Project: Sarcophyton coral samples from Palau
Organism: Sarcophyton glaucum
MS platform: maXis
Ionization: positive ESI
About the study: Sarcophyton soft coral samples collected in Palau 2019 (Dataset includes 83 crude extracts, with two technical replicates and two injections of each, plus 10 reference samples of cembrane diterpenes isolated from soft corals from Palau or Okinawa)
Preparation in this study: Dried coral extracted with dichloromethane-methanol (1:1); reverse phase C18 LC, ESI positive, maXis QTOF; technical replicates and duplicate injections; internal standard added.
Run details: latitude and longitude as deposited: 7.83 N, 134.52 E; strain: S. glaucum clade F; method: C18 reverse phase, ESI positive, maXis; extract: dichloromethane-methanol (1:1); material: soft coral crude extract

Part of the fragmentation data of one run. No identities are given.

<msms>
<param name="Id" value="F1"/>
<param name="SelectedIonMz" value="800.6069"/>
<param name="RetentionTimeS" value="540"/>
<peak_mz>86.0678 104.0810 105.0848 132.0787 178.0894 184.0547 185.0575 413.2997 472.3625 544.3602 797.6282 798.5556 798.6310 800.6070</peak_mz>
<int>19 200 9 94 21 209 24 10 11 9 15 5 11 999</int>
</msms>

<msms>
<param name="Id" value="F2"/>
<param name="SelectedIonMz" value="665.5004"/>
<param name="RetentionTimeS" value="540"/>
<peak_mz>129.9788 147.9916 280.2534 300.2786 428.3667 500.4828 518.4907 538.5178 539.5225 540.4735 541.4778 542.4802 558.4847 559.4882 560.4911 647.4843 663.4634 665.4996</peak_mz>
<int>139 820 22 51 47 28 23 199 74 872 326 63 918 384 87 27 28 999</int>
</msms>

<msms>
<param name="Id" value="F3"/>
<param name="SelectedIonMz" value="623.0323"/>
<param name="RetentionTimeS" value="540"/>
<peak_mz>262.2396 269.9247 289.9307 331.9442 351.9538 393.9639 413.9711 415.9666 455.9843 457.9781 475.9894 477.9851 540.0042 541.0054 558.0151 623.0320</peak_mz>
<int>91 38 37 90 58 142 102 88 137 49 152 315 778 96 270 999</int>
</msms>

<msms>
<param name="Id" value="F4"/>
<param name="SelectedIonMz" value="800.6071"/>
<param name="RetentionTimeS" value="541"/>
<peak_mz>86.0680 104.0808 105.0846 132.0788 133.0809 178.0883 184.0549 185.0585 413.2972 472.3618 544.3620 736.5361 737.5457 797.6306 798.6422 800.6069</peak_mz>
<int>12 220 9 93 7 23 206 23 8 16 12 15 7 11 10 999</int>
</msms>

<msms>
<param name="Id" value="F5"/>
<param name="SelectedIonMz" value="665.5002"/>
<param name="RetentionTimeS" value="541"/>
<peak_mz>101.9453 129.9796 147.9916 148.9958 166.0034 262.2437 282.2661 300.2787 428.3681 500.4792 518.4945 538.5168 539.5182 540.4733 541.4765 542.4797 558.4844 559.4879 560.4912 662.4496 663.4683 665.5006</peak_mz>
<int>37 169 927 32 28 23 30 56 51 39 33 230 80 897 372 72 994 406 77 29 26 999</int>
</msms>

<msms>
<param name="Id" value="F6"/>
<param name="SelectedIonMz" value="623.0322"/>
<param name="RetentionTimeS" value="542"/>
<peak_mz>262.2401 289.9314 331.9448 351.9528 353.9489 393.9642 395.9597 413.9704 415.9669 455.9837 457.9798 475.9898 477.9861 540.0039 541.0062 558.0150 623.0321</peak_mz>
<int>82 53 71 64 49 165 38 108 100 167 44 182 317 826 81 297 999</int>
</msms>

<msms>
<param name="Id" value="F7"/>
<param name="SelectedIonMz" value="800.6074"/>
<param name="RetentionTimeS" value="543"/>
<peak_mz>104.0807 105.0843 132.0789 133.0803 178.0883 184.0551 185.0589 186.0586 413.2986 472.3601 544.3619 736.5334 797.6260 798.6389 800.6071</peak_mz>
<int>185 10 90 7 19 170 16 6 7 14 9 11 11 10 999</int>
</msms>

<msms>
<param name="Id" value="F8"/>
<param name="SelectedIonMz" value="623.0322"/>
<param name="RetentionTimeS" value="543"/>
<peak_mz>262.2407 269.9232 289.9324 331.9450 351.9505 393.9645 413.9711 415.9678 455.9841 457.9797 475.9912 477.9852 540.0043 541.0070 558.0156 623.0320</peak_mz>
<int>52 37 52 76 48 177 107 92 132 57 134 297 778 71 244 999</int>
</msms>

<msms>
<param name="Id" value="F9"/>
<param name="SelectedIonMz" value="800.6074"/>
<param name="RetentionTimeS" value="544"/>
<peak_mz>86.0672 104.0810 105.0843 132.0786 133.0830 178.0896 184.0548 185.0578 413.2982 472.3591 544.3619 797.6241 798.5419 798.6396 800.6065</peak_mz>
<int>11 178 12 81 6 13 168 20 6 11 9 12 6 14 999</int>
</msms>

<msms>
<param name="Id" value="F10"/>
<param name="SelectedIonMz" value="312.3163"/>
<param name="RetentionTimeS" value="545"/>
<peak_mz>107.0578 119.0612 137.0371 157.0806 173.0808 177.0731 251.2269 268.2863 310.3013 312.3173</peak_mz>
<int>34 30 35 59 39 39 33 143 109 999</int>
</msms>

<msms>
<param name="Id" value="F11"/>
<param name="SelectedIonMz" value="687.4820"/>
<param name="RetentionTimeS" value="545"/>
<peak_mz>147.9907 151.9625 159.0969 169.9754 184.0550 262.2372 323.1904 325.2087 341.1998 355.1814 369.2480 371.2145 374.2989 375.1134 383.2064 385.2264 414.2969 431.2351 438.3062 500.4844 566.5479 627.4594 629.4486 684.5980 685.4551 685.5261 685.6039 687.4805</peak_mz>
<int>15 24 13 134 20 15 13 14 27 13 11 30 14 13 33 21 13 24 11 15 14 24 12 32 46 40 16 999</int>
</msms>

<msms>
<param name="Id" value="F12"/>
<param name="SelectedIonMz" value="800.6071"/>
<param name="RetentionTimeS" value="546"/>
<peak_mz>104.0807 105.0840 124.9772 132.0784 133.0813 178.0878 184.0548 185.0593 186.0596 413.3003 472.3600 473.3646 544.3603 797.6323 798.5350 798.6373 800.6080</peak_mz>
<int>187 13 6 86 9 13 146 21 5 8 11 6 10 11 5 8 999</int>
</msms>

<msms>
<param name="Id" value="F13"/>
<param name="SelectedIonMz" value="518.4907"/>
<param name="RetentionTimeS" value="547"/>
<peak_mz>81.0405 93.0402 95.0571 97.0736 111.0904 119.0619 121.0747 133.0774 135.0930 147.0929 159.0958 184.8720 189.1053 213.1451 245.2121 256.2532 262.2398 263.2430 280.2520 281.2548 334.3035 470.4494 500.4782 501.4811 502.4848 515.4072 516.4106 518.4929</peak_mz>
<int>80 62 147 75 54 62 50 80 58 67 61 52 50 48 56 47 153 49 542 54 70 52 999 382 105 95 79 402</int>
</msms>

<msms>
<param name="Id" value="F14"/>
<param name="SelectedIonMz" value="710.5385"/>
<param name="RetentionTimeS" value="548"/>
<peak_mz>133.0814 179.1220 184.0545 207.1544 262.2376 315.1800 317.1623 319.2516 361.2652 390.2914 391.2959 392.3046 405.3297 454.2924 455.2937 456.2887 518.4894 575.5036 646.5387 647.5440 648.5440 696.5212 707.1694 707.4892 708.1708 708.5152 708.6006 710.5378</peak_mz>
<int>6 15 35 6 22 7 6 6 13 140 55 19 8 164 43 10 14 14 225 121 24 8 74 22 91 20 14 999</int>
</msms>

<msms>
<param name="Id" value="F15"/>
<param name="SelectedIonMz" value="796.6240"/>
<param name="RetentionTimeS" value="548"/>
<peak_mz>104.0807 132.0785 178.0884 184.0547 185.0584 794.6054 796.6241</peak_mz>
<int>214 98 20 999 70 39 53</int>
</msms>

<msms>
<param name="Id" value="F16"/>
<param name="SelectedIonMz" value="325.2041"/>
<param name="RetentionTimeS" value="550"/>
<peak_mz>74.0304 121.0749 130.0532 132.0707 133.0766 147.0936 159.0975 161.1148 164.9871 171.0967 184.8684 199.1243 202.8574 220.8536 233.8953 282.3018 284.3214 285.3302 325.2032</peak_mz>
<int>130 129 130 109 130 109 109 254 125 147 132 120 109 186 117 130 641 110 999</int>
</msms>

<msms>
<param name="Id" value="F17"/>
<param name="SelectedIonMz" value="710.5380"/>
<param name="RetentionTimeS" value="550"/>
<peak_mz>108.0239 184.0551 262.2422 315.1841 352.3134 361.2640 390.2910 391.2949 392.3040 403.1079 404.2899 405.3400 408.3075 454.2922 455.2964 500.4770 518.4923 575.4940 646.5370 647.4812 647.5430 648.5400 707.1697 707.4834 708.1714 708.5208 708.6282 710.5384</peak_mz>
<int>14 77 19 20 15 14 86 27 43 34 15 16 28 88 19 13 19 12 305 14 123 25 417 28 556 34 16 999</int>
</msms>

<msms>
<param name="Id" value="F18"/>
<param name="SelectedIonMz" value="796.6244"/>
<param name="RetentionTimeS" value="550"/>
<peak_mz>86.0683 104.0807 132.0789 184.0550 185.0586 794.6074 796.6236</peak_mz>
<int>22 185 66 999 52 36 52</int>
</msms>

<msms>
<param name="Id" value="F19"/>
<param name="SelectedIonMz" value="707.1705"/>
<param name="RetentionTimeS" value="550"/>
<peak_mz>84.9981 93.0432 124.0177 167.0350 182.0383 184.0554 348.2611 355.0620 356.0630 357.0647 361.0213 361.2631 390.2527 390.2919 392.3044 400.3357 408.3015 416.3099 431.0837 454.2946 646.5397 647.5408 703.4817 704.5018 704.5830 705.4846 705.5902 707.1700</peak_mz>
<int>32 27 27 41 34 87 38 37 43 63 28 58 34 108 78 37 51 37 31 63 542 185 34 45 132 80 86 999</int>
</msms>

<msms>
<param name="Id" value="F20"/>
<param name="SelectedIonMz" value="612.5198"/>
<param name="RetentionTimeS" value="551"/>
<peak_mz>84.9995 97.0734 109.0749 111.0918 121.0775 135.0945 144.0800 163.0551 165.0701 177.1441 195.1571 239.2232 257.2337 273.1728 283.1601 295.1780 297.1955 298.1989 301.1696 333.1967 339.1828 355.1816 356.2711 357.1920 609.4178 610.4188 610.5066 612.5197</peak_mz>
<int>180 19 17 15 15 18 37 15 31 63 75 33 46 23 20 20 223 54 30 52 27 39 28 22 24 21 57 999</int>
</msms>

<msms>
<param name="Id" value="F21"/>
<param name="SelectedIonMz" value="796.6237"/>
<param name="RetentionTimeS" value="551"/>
<peak_mz>104.0806 132.0788 184.0550 185.0586 794.6077 796.6215</peak_mz>
<int>153 71 999 69 35 55</int>
</msms>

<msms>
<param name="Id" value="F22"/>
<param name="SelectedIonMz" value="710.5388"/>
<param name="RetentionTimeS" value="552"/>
<peak_mz>95.0581 151.0568 184.0545 315.1902 323.1979 333.1939 361.2662 376.2950 390.2916 391.2929 392.3044 393.3089 403.1103 408.3025 409.3010 454.2933 455.2905 646.5399 647.5462 648.5460 695.5094 707.1702 707.4670 707.5112 708.1707 708.5155 708.6215 710.5381</peak_mz>
<int>25 19 79 19 16 26 40 16 57 25 50 18 65 34 21 80 18 371 144 25 21 125 29 26 168 38 26 999</int>
</msms>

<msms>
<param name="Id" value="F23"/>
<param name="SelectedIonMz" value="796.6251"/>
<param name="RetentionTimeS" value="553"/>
<peak_mz>104.0808 132.0786 184.0550 185.0584 796.6219</peak_mz>
<int>131 60 999 68 56</int>
</msms>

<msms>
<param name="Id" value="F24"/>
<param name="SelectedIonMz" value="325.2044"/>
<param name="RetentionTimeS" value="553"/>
<peak_mz>93.0406 109.0776 111.0506 124.0882 138.0778 145.0789 159.0980 165.1078 199.1313 265.0960 269.2107 279.0861 282.2972 284.3188 323.1747 325.2037</peak_mz>
<int>138 106 107 103 107 124 114 100 96 133 119 127 154 257 134 999</int>
</msms>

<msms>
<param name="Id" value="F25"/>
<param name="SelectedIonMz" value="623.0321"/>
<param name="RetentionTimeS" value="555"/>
<peak_mz>165.1434 207.1567 287.9374 289.9327 331.9445 351.9524 393.9642 413.9719 415.9655 455.9830 457.9783 475.9892 477.9847 540.0039 541.0069 558.0139 623.0318</peak_mz>
<int>47 53 37 47 87 57 178 118 114 151 50 152 294 776 77 272 999</int>
</msms>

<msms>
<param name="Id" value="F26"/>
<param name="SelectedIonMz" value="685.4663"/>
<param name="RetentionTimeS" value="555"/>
<peak_mz>137.0736 213.1099 297.1753 303.1855 315.1854 329.2026 369.1964 370.1988 371.2027 387.2074 429.2188 430.2228 625.4443 626.4464 627.4542 682.5975 683.6022 685.4662</peak_mz>
<int>6 10 9 6 6 13 190 38 6 24 89 23 49 26 6 27 14 999</int>
</msms>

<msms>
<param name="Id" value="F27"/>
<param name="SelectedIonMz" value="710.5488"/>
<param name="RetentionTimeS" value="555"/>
<peak_mz>135.0934 165.0721 177.0741 184.0543 259.2277 262.2387 272.2470 276.2563 277.2598 294.2666 329.2040 368.3087 390.2880 454.2946 455.2946 530.4915 531.4958 532.5117 548.4993 646.5409 647.5453 707.1646 707.4850 708.1724 708.4506 708.5154 708.6100 710.5417</peak_mz>
<int>52 57 47 87 164 48 83 999 180 75 53 85 63 78 42 260 105 109 62 139 82 99 56 128 50 62 44 560</int>
</msms>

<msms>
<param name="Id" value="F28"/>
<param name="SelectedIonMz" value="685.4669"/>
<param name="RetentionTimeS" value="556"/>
<peak_mz>84.9991 85.0370 169.0816 169.9748 187.0949 213.1095 231.1237 253.1476 271.1569 279.1641 297.1760 329.2021 339.2419 343.1812 369.1963 370.2002 371.2045 387.2083 388.2124 429.2209 430.2229 625.4442 626.4500 627.4535 682.5987 683.5034 683.6041 685.4662</peak_mz>
<int>11 8 8 12 8 8 8 8 6 9 12 17 7 6 232 59 7 28 7 94 34 63 19 9 43 6 24 999</int>
</msms>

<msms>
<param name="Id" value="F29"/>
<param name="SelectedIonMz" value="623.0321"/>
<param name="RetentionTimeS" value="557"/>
<peak_mz>165.1432 207.1563 289.9312 331.9454 333.9402 351.9522 393.9636 413.9714 415.9659 455.9835 457.9797 475.9905 477.9855 478.9829 540.0042 541.0071 558.0160 623.0316</peak_mz>
<int>36 43 45 88 40 60 179 103 99 166 44 166 312 40 829 95 258 999</int>
</msms>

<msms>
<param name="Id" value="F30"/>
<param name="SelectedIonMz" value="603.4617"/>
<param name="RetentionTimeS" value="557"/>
<peak_mz>151.0924 157.0823 159.0962 169.0825 173.0781 189.1111 197.0794 203.1265 213.1069 225.0603 237.1479 253.1461 261.1530 279.1639 280.1694 297.1738 311.1902 315.1782 325.2039 329.2019 345.2301 347.2156 463.2753 600.4096 600.4686 600.5315 601.4386 603.4528</peak_mz>
<int>230 152 138 116 194 123 254 125 238 161 118 193 171 385 116 259 199 142 167 436 169 180 154 354 601 172 999 541</int>
</msms>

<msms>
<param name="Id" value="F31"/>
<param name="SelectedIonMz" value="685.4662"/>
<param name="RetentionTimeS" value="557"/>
<peak_mz>84.9986 85.0366 124.0171 137.0733 169.9742 187.0945 213.1083 293.2003 297.1752 329.2040 339.2462 350.2953 369.1962 370.2002 371.2062 383.2159 387.2064 388.2098 414.2949 429.2203 430.2218 625.4458 626.4483 627.4543 682.5977 683.4858 683.6005 685.4664</peak_mz>
<int>7 9 11 6 14 9 9 6 10 14 8 23 197 45 10 7 28 11 6 86 26 69 24 16 71 13 40 999</int>
</msms>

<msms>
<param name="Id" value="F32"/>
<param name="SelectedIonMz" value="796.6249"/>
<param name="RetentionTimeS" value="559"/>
<peak_mz>104.0807 124.9758 132.0789 184.0549 185.0580 796.6248</peak_mz>
<int>86 21 38 999 60 70</int>
</msms>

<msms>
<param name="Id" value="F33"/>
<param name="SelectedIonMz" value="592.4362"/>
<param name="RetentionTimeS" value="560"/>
<peak_mz>107.0589 119.0560 121.0783 133.0780 145.0788 147.0607 183.0977 272.1856 273.1852 274.2015 277.1662 299.1927 310.3004 317.2013 325.2037 336.1887 337.1660 337.1872 339.1830 340.1879 341.1995 343.2128 457.3932 528.4367 529.4413 589.4290 590.4457 592.4341</peak_mz>
<int>41 44 47 60 71 47 35 319 43 77 37 39 56 36 36 325 47 60 396 67 141 47 39 547 308 183 95 999</int>
</msms>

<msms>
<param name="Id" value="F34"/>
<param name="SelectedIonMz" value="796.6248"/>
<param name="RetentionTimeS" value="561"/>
<peak_mz>104.0805 124.9755 132.0785 184.0549 185.0583 796.6241</peak_mz>
<int>75 20 34 999 63 74</int>
</msms>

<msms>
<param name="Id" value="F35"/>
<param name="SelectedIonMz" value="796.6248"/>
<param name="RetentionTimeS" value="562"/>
<peak_mz>104.0806 132.0784 184.0548 185.0580 796.6243</peak_mz>
<int>69 32 999 67 65</int>
</msms>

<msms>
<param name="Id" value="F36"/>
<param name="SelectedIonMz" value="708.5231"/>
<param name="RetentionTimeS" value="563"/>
<peak_mz>124.0198 147.0942 177.1047 184.0547 193.1022 361.2716 388.2762 389.2810 390.2888 391.2900 445.3629 450.2539 452.2742 453.2791 454.2925 573.4777 628.5234 644.5226 645.5279 646.5375 647.4699 647.5415 705.4938 705.5828 706.5012 706.5518 706.5930 708.5232</peak_mz>
<int>15 22 24 34 14 17 163 29 52 15 69 16 81 17 39 23 19 454 222 107 17 27 38 25 45 33 44 999</int>
</msms>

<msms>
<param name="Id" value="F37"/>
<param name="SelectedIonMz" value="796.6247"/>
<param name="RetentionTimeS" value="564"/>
<peak_mz>104.0804 132.0786 184.0547 185.0584 796.6234</peak_mz>
<int>63 25 999 62 69</int>
</msms>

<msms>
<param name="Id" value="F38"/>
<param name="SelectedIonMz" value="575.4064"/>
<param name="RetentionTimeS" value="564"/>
<peak_mz>131.0623 145.0783 159.0962 317.1991 323.1880 324.1926 325.2034 356.1851 572.4354 573.4464 575.4059</peak_mz>
<int>6 6 6 12 42 8 12 6 6 54 999</int>
</msms>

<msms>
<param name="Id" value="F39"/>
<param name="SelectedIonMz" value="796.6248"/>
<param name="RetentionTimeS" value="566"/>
<peak_mz>104.0802 124.9759 132.0782 184.0549 185.0580 796.6245</peak_mz>
<int>64 21 24 999 66 74</int>
</msms>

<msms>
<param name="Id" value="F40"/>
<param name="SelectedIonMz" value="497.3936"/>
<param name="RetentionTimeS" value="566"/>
<peak_mz>109.0737 135.0548 137.1096 159.0950 163.8907 173.1104 177.1089 184.8708 253.0262 284.7987 297.1800 309.1003 327.2284 359.0225 359.2816 365.1582 371.2451 494.5577 497.3935</peak_mz>
<int>6 7 5 6 8 6 6 6 14 7 6 14 7 5 6 18 9 6 999</int>
</msms>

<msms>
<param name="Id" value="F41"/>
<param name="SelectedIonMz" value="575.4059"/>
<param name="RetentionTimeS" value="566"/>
<peak_mz>93.0411 101.0439 105.0456 107.0567 109.0746 117.0459 119.0625 121.0771 135.0595 147.0944 159.0954 161.1129 173.1144 175.1243 179.0867 199.1243 239.1661 317.1995 319.2157 323.1886 325.2033 356.1874 515.4093 516.4009 572.0289 572.4313 573.4443 575.4057</peak_mz>
<int>33 32 25 24 36 30 27 52 22 23 22 22 25 23 47 20 33 96 27 76 71 33 22 25 28 185 496 999</int>
</msms>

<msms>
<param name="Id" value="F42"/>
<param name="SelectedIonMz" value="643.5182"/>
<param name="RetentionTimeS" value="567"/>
<peak_mz>83.0570 95.0579 97.0738 109.0761 121.0765 126.0078 245.2107 256.2509 262.2405 263.2443 264.2565 280.2521 281.2555 325.2049 334.2995 341.2020 500.4803 501.4837 502.4921 503.4989 518.4908 519.4941 520.5046 521.5069 625.5053 640.4521 640.9464 641.4493</peak_mz>
<int>24 40 28 41 31 39 47 44 719 145 128 307 68 24 37 36 999 387 179 48 918 349 214 40 46 44 27 59</int>
</msms>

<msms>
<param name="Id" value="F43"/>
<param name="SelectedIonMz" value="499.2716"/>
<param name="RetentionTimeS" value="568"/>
<peak_mz>105.0447 119.0618 135.0949 181.0280 183.0964 229.1845 267.1075 300.3144 301.1667 310.2624 361.2643 497.2771 497.3909 497.5073 499.2723</peak_mz>
<int>59 89 64 125 80 58 67 68 65 63 66 54 717 58 999</int>
</msms>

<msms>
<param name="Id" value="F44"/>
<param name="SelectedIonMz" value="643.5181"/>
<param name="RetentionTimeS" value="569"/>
<peak_mz>81.0411 93.0415 95.0585 97.0737 126.0069 133.0788 135.0932 245.2126 256.2498 262.2395 263.2437 264.2551 280.2514 281.2547 325.2028 334.3018 341.2005 500.4802 501.4832 502.4930 503.4993 518.4906 519.4935 520.5045 521.5099 625.5068 640.4482 641.4492</peak_mz>
<int>29 30 38 29 31 34 32 39 54 659 136 141 313 77 35 49 69 983 415 229 50 999 380 223 39 32 65 64</int>
</msms>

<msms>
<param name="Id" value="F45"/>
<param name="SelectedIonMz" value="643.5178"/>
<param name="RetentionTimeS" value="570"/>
<peak_mz>93.0413 97.0739 109.0758 119.0600 133.0789 245.2138 256.2493 262.2400 263.2430 264.2549 265.2604 280.2513 281.2531 325.2056 334.2996 341.2015 500.4788 501.4843 502.4919 503.5013 518.4897 519.4949 520.5034 521.5066 625.5041 640.4518 640.9453 641.4419</peak_mz>
<int>28 30 32 38 34 37 71 682 158 146 32 339 43 30 41 48 999 404 227 45 968 355 269 57 48 46 31 76</int>
</msms>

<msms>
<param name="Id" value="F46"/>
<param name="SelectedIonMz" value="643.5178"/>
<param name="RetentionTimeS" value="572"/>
<peak_mz>109.0759 119.0597 126.0090 245.2091 256.2502 262.2397 263.2430 264.2555 265.2578 280.2519 281.2549 325.2021 334.3018 339.1853 341.1991 385.2302 500.4798 501.4834 502.4930 503.4966 518.4907 519.4943 520.5038 521.5107 581.4540 625.5105 640.4587 641.4773</peak_mz>
<int>39 27 30 31 59 641 121 160 31 295 70 30 41 32 33 34 999 397 242 65 946 354 274 50 51 39 50 114</int>
</msms>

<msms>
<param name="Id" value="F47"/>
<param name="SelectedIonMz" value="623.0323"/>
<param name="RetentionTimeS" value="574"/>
<peak_mz>269.9240 289.9318 290.9157 291.9282 311.9390 331.9453 333.9391 351.9507 353.9464 373.9599 393.9640 395.9605 413.9704 415.9658 455.9834 457.9815 475.9896 477.9857 478.9857 540.0042 541.0077 558.0138 623.0327</peak_mz>
<int>43 65 37 42 43 99 36 77 46 35 197 41 120 110 169 66 209 287 40 872 93 285 999</int>
</msms>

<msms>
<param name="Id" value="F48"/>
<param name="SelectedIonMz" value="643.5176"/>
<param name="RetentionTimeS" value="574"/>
<peak_mz>83.0565 95.0572 109.0760 126.0075 147.0977 256.2506 262.2404 263.2430 264.2550 280.2519 281.2550 325.2033 327.2193 334.3026 341.2007 500.4809 501.4831 502.4936 503.4961 518.4909 519.4941 520.5040 521.5090 581.4525 582.4546 625.5083 640.4629 641.4730</peak_mz>
<int>39 56 28 31 28 44 602 148 182 305 58 47 32 51 48 999 414 320 58 997 410 304 78 72 36 40 52 154</int>
</msms>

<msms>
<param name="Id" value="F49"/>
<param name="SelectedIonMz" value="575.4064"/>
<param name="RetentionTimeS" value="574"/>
<peak_mz>83.0200 95.0571 107.0586 111.0528 121.0771 133.0827 135.0591 135.0927 141.0649 145.0778 147.0958 149.1141 159.0946 161.0726 161.1128 173.1151 293.1979 317.2014 318.2133 321.1710 322.1782 323.1895 325.2033 437.1878 572.0236 572.4360 573.4473 575.4062</peak_mz>
<int>29 37 31 29 54 51 35 59 28 39 50 40 53 30 58 51 49 74 30 30 33 113 52 31 39 110 283 999</int>
</msms>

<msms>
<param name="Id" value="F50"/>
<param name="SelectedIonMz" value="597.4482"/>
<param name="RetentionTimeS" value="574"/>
<peak_mz>121.0752 147.0972 149.0749 319.2184 325.2060 338.1735 339.1828 340.1846 341.2004 342.2057 343.2143 344.2159 345.1972 345.2313 405.2910 579.4370 581.4506 594.4204 595.4313 597.4486</peak_mz>
<int>12 13 14 33 12 17 176 42 382 67 121 25 13 19 12 15 18 80 562 999</int>
</msms>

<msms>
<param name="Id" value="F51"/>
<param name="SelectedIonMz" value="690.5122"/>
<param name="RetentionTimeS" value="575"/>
<peak_mz>152.0470 275.1870 358.2993 374.2951 375.2994 376.3113 438.2963 439.2998 440.2957 469.4007 555.4702 556.4787 610.5208 626.5120 627.5164 628.5175 675.4938 687.4852 688.4918 690.5117</peak_mz>
<int>23 20 10 154 46 26 363 92 37 10 14 8 13 302 142 25 8 34 14 999</int>
</msms>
